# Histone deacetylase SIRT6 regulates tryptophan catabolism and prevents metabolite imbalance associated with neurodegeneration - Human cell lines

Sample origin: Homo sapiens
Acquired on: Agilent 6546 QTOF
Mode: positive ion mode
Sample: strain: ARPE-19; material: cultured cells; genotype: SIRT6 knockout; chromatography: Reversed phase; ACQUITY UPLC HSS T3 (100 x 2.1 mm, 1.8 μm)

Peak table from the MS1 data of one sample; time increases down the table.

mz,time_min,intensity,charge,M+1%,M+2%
630.070,1.94,4.6e4,-,-,-
126.022,1.94,4.1e4,-,-,-
608.087,1.94,3.5e4,-,-,-
652.051,1.94,2.9e4,-,-,-
589.043,1.94,2.8e4,-,-,-
500.085,1.94,2.3e4,-,-,-
371.043,1.96,1.6e5,-,-,-
234.034,1.96,1.2e5,-,-,-
450.151,1.96,1.1e5,-,-,-
277.061,1.96,9.8e4,1,12,14
395.118,1.96,9.7e4,-,-,-
365.035,1.96,9.0e4,-,-,-
313.150,1.96,8.8e4,-,-,-
510.145,1.96,7.7e4,-,-,-
228.098,1.96,6.6e4,-,-,-
172.060,1.96,6.0e4,-,-,-
878.037,1.96,5.8e4,-,-,-
394.131,1.96,5.5e4,-,-,-
387.017,1.96,4.5e4,-,-,-
393.025,1.96,4.4e4,-,-,-
900.019,1.96,3.9e4,-,-,-
230.025,1.96,3.7e4,-,-,-
164.037,1.96,2.9e4,-,-,-
452.150,1.96,2.9e4,-,-,-
317.217,1.96,2.8e4,-,-,-
429.001,1.96,2.3e4,-,-,-
922.001,1.96,2.2e4,-,-,-
250.008,1.96,2.2e4,-,-,-
280.091,1.98,1.0e5,-,-,-
372.544,1.98,8.0e4,2,33,-
383.535,1.98,7.4e4,2,36,-
444.031,1.98,5.9e4,-,-,-
219.134,1.98,3.9e4,-,-,-
443.166,1.98,2.4e4,-,-,-
788.045,2.00,1.6e5,1,31,-
810.027,2.00,9.1e4,1,26,13
466.012,2.00,7.3e4,1,12,-
206.151,2.00,4.8e4,-,-,-
487.994,2.00,4.6e4,-,-,-
192.961,2.00,4.2e4,-,-,-
201.159,2.00,4.2e4,-,-,-
867.985,2.00,4.0e4,-,-,-
146.165,2.00,3.6e4,-,-,-
162.121,2.00,3.1e4,-,-,-
509.976,2.00,2.3e4,-,-,-
650.944,2.00,2.2e4,-,-,-
215.223,2.00,2.1e4,-,-,-
250.920,2.00,2.0e4,-,-,-
180.087,2.00,1.9e4,-,-,-
129.102,2.02,1.4e5,-,-,-
595.929,2.02,1.1e5,1,14,-
229.118,2.02,1.0e5,-,-,-
175.119,2.02,7.5e4,-,-,-
219.026,2.02,7.2e4,1,17,-
493.975,2.02,3.6e4,-,-,-
222.029,2.02,2.9e4,-,-,-
637.135,2.02,2.5e4,-,-,-
232.025,2.02,2.2e4,-,-,-
187.107,2.02,2.2e4,-,-,-
711.846,2.02,2.2e4,-,-,-
551.933,2.02,1.9e4,-,-,-
96.922,2.05,1.6e5,-,-,-
138.906,2.05,1.5e5,-,-,-
170.117,2.05,1.4e5,-,-,-
82.945,2.05,1.3e5,-,-,-
140.903,2.05,1.0e5,-,-,-
148.004,2.05,1.0e5,-,-,-
242.063,2.05,8.9e4,-,-,-
98.919,2.05,7.2e4,-,-,-
196.865,2.05,6.7e4,-,-,-
198.862,2.05,6.5e4,-,-,-
606.919,2.05,6.1e4,1,18,-
192.024,2.05,6.1e4,-,-,-
169.058,2.05,5.9e4,-,-,-
283.069,2.05,5.9e4,-,-,-
256.820,2.05,5.4e4,-,-,-
653.888,2.05,4.9e4,-,-,-
169.985,2.05,4.3e4,-,-,-
254.823,2.05,4.2e4,-,-,-
174.087,2.05,3.8e4,-,-,-
102.091,2.05,3.6e4,-,-,-
218.987,2.05,3.3e4,-,-,-
197.005,2.05,3.3e4,-,-,-
314.779,2.05,2.6e4,-,-,-
112.896,2.05,2.6e4,-,-,-
640.854,2.05,2.5e4,-,-,-
220.081,2.05,2.4e4,-,-,-
618.872,2.05,2.3e4,-,-,-
279.229,2.05,2.3e4,-,-,-
200.859,2.05,2.1e4,-,-,-
628.900,2.05,2.1e4,-,-,-
261.011,2.05,2.1e4,-,-,-
277.977,2.05,2.0e4,-,-,-
142.900,2.05,2.0e4,-,-,-
214.836,2.05,1.9e4,-,-,-
249.982,2.05,1.8e4,-,-,-
233.042,2.07,1.5e5,-,-,-
211.144,2.07,6.9e4,-,-,-
347.024,2.07,6.3e4,-,-,-
142.938,2.07,5.7e4,-,-,-
122.081,2.07,5.3e4,-,-,-
246.181,2.07,5.3e4,-,-,-
120.065,2.07,5.1e4,-,-,-
369.006,2.07,3.8e4,-,-,-
263.026,2.07,3.8e4,-,-,-
164.920,2.07,3.6e4,-,-,-
399.145,2.07,3.3e4,-,-,-
258.817,2.07,2.8e4,-,-,-
269.160,2.07,2.7e4,-,-,-
264.013,2.07,2.5e4,-,-,-
212.838,2.07,2.3e4,-,-,-
154.880,2.07,2.2e4,-,-,-
206.893,2.07,2.2e4,-,-,-
272.794,2.07,2.1e4,-,-,-
148.935,2.07,2.1e4,-,-,-
126.054,2.07,2.1e4,-,-,-
163.060,2.07,1.9e4,-,-,-
191.040,2.07,1.9e4,-,-,-
188.175,2.09,9.5e4,1,11,-
189.073,2.09,8.4e4,-,-,-
90.976,2.09,5.2e4,-,-,-
620.934,2.09,4.0e4,-,-,-
102.055,2.09,3.1e4,-,-,-
151.035,2.09,2.8e4,-,-,-
527.954,2.09,2.2e4,-,-,-
114.060,2.09,2.1e4,-,-,-
216.030,2.11,1.6e5,-,-,-
196.073,2.11,1.5e5,-,-,-
612.070,2.11,1.5e5,1,21,-
634.052,2.11,1.4e5,-,-,-
164.070,2.11,1.4e5,-,-,-
590.088,2.11,9.6e4,1,20,-
170.042,2.11,8.9e4,-,-,-
130.602,2.11,8.4e4,-,-,-
152.070,2.11,4.3e4,-,-,-
248.076,2.11,3.3e4,-,-,-
165.075,2.11,3.1e4,-,-,-
166.072,2.11,3.1e4,-,-,-
176.037,2.11,3.0e4,-,-,-
250.085,2.11,2.7e4,-,-,-
505.972,2.11,2.4e4,-,-,-
147.113,2.11,2.4e4,-,-,-
124.038,2.11,2.2e4,-,-,-
482.191,2.11,2.0e4,-,-,-
260.196,2.13,8.3e4,-,-,-
178.992,2.13,7.0e4,-,-,-
286.139,2.13,5.3e4,-,-,-
768.036,2.13,5.2e4,-,-,-
724.053,2.13,4.9e4,-,-,-
277.102,2.13,3.4e4,-,-,-
586.031,2.13,2.7e4,-,-,-
619.032,2.13,2.6e4,-,-,-
371.112,2.13,2.4e4,-,-,-
188.128,2.13,2.2e4,-,-,-
855.132,2.13,2.2e4,-,-,-
157.011,2.15,9.0e4,-,-,-
564.048,2.15,7.2e4,-,-,-
102.999,2.15,5.1e4,-,-,-
161.145,2.15,3.1e4,-,-,-
608.040,2.15,2.8e4,-,-,-
702.071,2.17,1.5e5,-,-,-
192.032,2.17,1.2e5,-,-,-
162.076,2.17,9.8e4,-,-,-
191.048,2.17,9.1e4,-,-,-
246.144,2.17,5.7e4,-,-,-
140.068,2.19,1.6e5,-,-,-
130.086,2.19,1.3e5,-,-,-
267.058,2.19,1.1e5,-,-,-
186.112,2.19,1.0e5,-,-,-
119.083,2.19,6.8e4,-,-,-
280.138,2.19,5.6e4,-,-,-
300.164,2.19,5.2e4,-,-,-
245.076,2.19,4.4e4,-,-,-
168.065,2.21,1.2e5,-,-,-
200.175,2.21,9.7e4,1,15,-
288.202,2.21,6.8e4,-,-,-
102.127,2.21,6.6e4,-,-,-
158.117,2.21,5.6e4,-,-,-
439.155,2.21,4.7e4,-,-,-
228.097,2.21,3.8e4,-,-,-
406.181,2.21,3.1e4,-,-,-
133.060,2.21,2.7e4,-,-,-
470.143,2.23,1.5e5,1,22,-
357.128,2.23,1.4e5,-,-,-
104.053,2.23,1.3e5,-,-,-
591.181,2.23,1.2e5,-,-,-
405.208,2.23,1.2e5,1,20,-
179.048,2.23,1.0e5,-,-,-
175.107,2.23,9.9e4,-,-,-
148.042,2.23,8.5e4,-,-,-
667.166,2.23,7.9e4,-,-,-
189.087,2.23,7.2e4,-,-,-
247.139,2.23,7.2e4,-,-,-
233.149,2.23,6.8e4,-,-,-
260.160,2.23,6.2e4,-,-,-
202.180,2.23,5.7e4,-,-,-
311.123,2.23,5.0e4,-,-,-
385.128,2.23,5.0e4,-,-,-
627.173,2.23,4.9e4,-,-,-
363.154,2.23,4.8e4,1,31,-
282.119,2.23,4.4e4,-,-,-
192.102,2.23,4.4e4,-,-,-
308.337,2.23,3.7e4,-,-,-
183.094,2.23,3.5e4,-,-,-
56.049,2.23,2.9e4,-,-,-
420.196,2.23,2.8e4,-,-,-
430.228,2.23,2.8e4,-,-,-
375.197,2.23,2.7e4,-,-,-
422.176,2.23,2.5e4,-,-,-
234.097,2.23,2.4e4,-,-,-
152.070,2.23,2.3e4,-,-,-
233.059,2.23,2.2e4,-,-,-
290.134,2.23,2.1e4,-,-,-
146.027,2.23,2.1e4,-,-,-
318.165,2.23,1.9e4,-,-,-
373.207,2.23,1.9e4,-,-,-
351.096,2.23,1.9e4,-,-,-
198.087,2.25,1.5e5,1,10,-
219.097,2.25,1.4e5,-,-,-
137.046,2.25,1.2e5,-,-,-
268.104,2.25,1.2e5,-,-,-
450.161,2.25,1.1e5,-,-,-
215.139,2.25,9.6e4,-,-,-
305.097,2.25,9.3e4,-,-,-
190.071,2.25,9.0e4,-,-,-
278.124,2.25,8.1e4,-,-,-
262.128,2.25,7.2e4,-,-,-
503.150,2.25,6.6e4,-,-,-
183.113,2.25,5.7e4,-,-,-
308.292,2.25,5.3e4,-,-,-
208.063,2.25,5.3e4,-,-,-
486.171,2.25,5.2e4,-,-,-
653.128,2.25,5.1e4,-,-,-
313.175,2.25,4.6e4,-,-,-
297.057,2.25,4.4e4,-,-,-
227.139,2.25,3.9e4,-,-,-
366.132,2.25,3.0e4,-,-,-
123.044,2.25,2.7e4,-,-,-
322.106,2.25,2.6e4,-,-,-
992.262,2.25,2.5e4,-,-,-
186.058,2.25,1.9e4,-,-,-
373.084,2.25,1.9e4,-,-,-
321.165,2.27,1.6e5,-,-,-
436.191,2.27,1.2e5,-,-,-
322.076,2.27,1.0e5,1,13,-
651.141,2.27,9.3e4,1,26,-
546.189,2.27,8.2e4,1,22,-
294.154,2.27,7.9e4,1,17,-
401.213,2.27,7.4e4,-,-,-
964.204,2.27,6.9e4,1,47,-
709.176,2.27,6.6e4,-,-,-
651.113,2.27,6.2e4,1,26,-
634.162,2.27,5.4e4,-,-,-
488.234,2.27,5.2e4,-,-,-
308.583,2.27,4.8e4,-,-,-
206.117,2.27,4.2e4,-,-,-
966.216,2.27,3.7e4,-,-,-
324.128,2.27,3.5e4,-,-,-
241.079,2.27,3.4e4,-,-,-
491.156,2.27,3.1e4,-,-,-
420.179,2.27,2.9e4,-,-,-
270.144,2.27,2.6e4,-,-,-
458.228,2.27,2.5e4,-,-,-
184.058,2.27,2.1e4,-,-,-
815.085,2.27,2.1e4,-,-,-
402.093,2.30,1.6e5,1,17,-
657.121,2.30,1.3e5,1,35,-
327.079,2.30,1.3e5,1,16,-
659.136,2.30,9.9e4,1,27,-
221.092,2.30,9.3e4,-,-,-
212.052,2.30,8.7e4,-,-,-
364.116,2.30,8.5e4,1,18,-
204.063,2.30,8.1e4,-,-,-
214.011,2.30,6.9e4,-,-,-
129.052,2.30,5.5e4,-,-,-
291.069,2.30,5.0e4,-,-,-
681.118,2.30,4.6e4,-,-,-
837.066,2.30,4.1e4,-,-,-
180.101,2.30,3.8e4,-,-,-
306.080,2.30,3.8e4,-,-,-
612.126,2.30,3.2e4,-,-,-
360.032,2.30,2.7e4,-,-,-
461.223,2.30,2.7e4,-,-,-
527.102,2.30,2.4e4,-,-,-
222.196,2.30,2.3e4,-,-,-
418.067,2.30,2.3e4,-,-,-
361.086,2.30,2.2e4,-,-,-
568.171,2.30,2.1e4,-,-,-
544.081,2.30,1.9e4,-,-,-
226.104,2.30,1.9e4,-,-,-
686.097,2.32,1.4e5,-,-,-
220.081,2.32,1.4e5,-,-,-
247.128,2.32,1.4e5,-,-,-
351.175,2.32,1.1e5,-,-,-
485.271,2.32,9.3e4,-,-,-
351.040,2.32,8.9e4,-,-,-
138.052,2.32,7.8e4,-,-,-
135.003,2.32,7.6e4,-,-,-
332.561,2.32,7.6e4,-,-,-
101.003,2.32,5.7e4,-,-,-
310.176,2.32,5.5e4,-,-,-
220.019,2.32,5.3e4,-,-,-
679.103,2.32,5.2e4,1,38,-
499.115,2.32,4.8e4,-,-,-
859.048,2.32,4.5e4,-,-,-
368.028,2.32,4.2e4,-,-,-
227.113,2.32,4.1e4,-,-,-
366.040,2.32,3.4e4,-,-,-
236.997,2.32,3.3e4,-,-,-
174.013,2.32,2.6e4,-,-,-
226.044,2.32,2.3e4,-,-,-
881.029,2.32,2.0e4,-,-,-
284.160,2.32,1.9e4,-,-,-
374.036,2.34,8.6e4,1,14,-
225.069,2.34,8.0e4,-,-,-
237.088,2.34,6.3e4,-,-,-
233.113,2.34,5.2e4,-,-,-
652.764,2.34,4.0e4,2,55,-
708.078,2.34,3.6e4,-,-,-
202.071,2.34,3.4e4,-,-,-
373.022,2.34,3.0e4,-,-,-
181.072,2.34,2.8e4,-,-,-
492.167,2.34,2.8e4,-,-,-
641.773,2.34,2.5e4,-,-,-
297.137,2.34,2.5e4,-,-,-
390.010,2.34,2.1e4,-,-,-
431.994,2.34,2.1e4,-,-,-
255.094,2.34,1.8e4,-,-,-
376.059,2.36,1.3e5,1,17,-
129.066,2.36,1.1e5,-,-,-
90.055,2.36,8.3e4,-,-,-
232.025,2.36,8.1e4,-,-,-
185.032,2.36,7.4e4,-,-,-
170.021,2.36,5.7e4,-,-,-
420.106,2.36,5.3e4,-,-,-
114.055,2.36,3.8e4,-,-,-
341.137,2.36,3.3e4,-,-,-
513.989,2.36,2.1e4,-,-,-
450.018,2.36,1.8e4,-,-,-
293.074,2.38,1.1e5,-,-,-
485.172,2.38,1.0e5,-,-,-
341.095,2.38,9.3e4,-,-,-
354.078,2.38,9.0e4,1,19,-
319.113,2.38,8.5e4,-,-,-
450.207,2.38,7.8e4,-,-,-
309.047,2.38,4.2e4,-,-,-
114.066,2.38,4.2e4,-,-,-
277.061,2.38,4.0e4,-,-,-
220.036,2.38,3.3e4,-,-,-
283.126,2.38,3.2e4,-,-,-
280.091,2.38,3.0e4,-,-,-
184.133,2.38,2.9e4,-,-,-
249.998,2.38,2.5e4,-,-,-
329.142,2.40,1.5e5,-,-,-
370.200,2.40,1.3e5,1,22,-
639.096,2.40,1.2e5,1,23,-
234.024,2.40,1.1e5,-,-,-
314.180,2.40,8.1e4,-,-,-
790.102,2.40,7.2e4,1,30,-
221.042,2.40,7.1e4,-,-,-
257.116,2.40,5.9e4,1,21,-
305.170,2.40,5.8e4,-,-,-
768.120,2.40,5.6e4,1,29,-
505.972,2.40,5.6e4,-,-,-
198.019,2.40,5.1e4,-,-,-
812.084,2.40,4.7e4,1,28,-
192.039,2.40,4.1e4,-,-,-
387.100,2.40,3.7e4,-,-,-
236.021,2.40,3.3e4,-,-,-
976.407,2.40,3.0e4,-,-,-
615.085,2.40,2.9e4,-,-,-
142.938,2.40,2.9e4,-,-,-
291.982,2.40,2.8e4,-,-,-
685.179,2.40,2.8e4,-,-,-
132.354,2.40,2.8e4,-,-,-
132.323,2.40,2.6e4,-,-,-
146.165,2.40,2.4e4,-,-,-
823.101,2.40,2.4e4,-,-,-
998.389,2.40,2.4e4,-,-,-
834.066,2.40,2.2e4,-,-,-
692.008,2.40,2.2e4,-,-,-
132.338,2.40,2.1e4,-,-,-
334.146,2.40,2.0e4,-,-,-
312.164,2.40,2.0e4,-,-,-
256.096,2.40,1.9e4,-,-,-
334.196,2.42,1.3e5,-,-,-
203.102,2.42,1.2e5,-,-,-
311.127,2.42,3.7e4,-,-,-
219.026,2.42,3.4e4,-,-,-
333.108,2.42,3.3e4,-,-,-
207.079,2.42,2.2e4,-,-,-
211.053,2.42,2.2e4,-,-,-
549.936,2.42,1.9e4,-,-,-
203.052,2.44,1.2e5,-,-,-
189.123,2.44,1.0e5,-,-,-
225.084,2.44,8.7e4,-,-,-
316.073,2.44,8.7e4,-,-,-
141.016,2.44,8.1e4,-,-,-
108.042,2.44,6.0e4,-,-,-
527.954,2.44,4.1e4,-,-,-
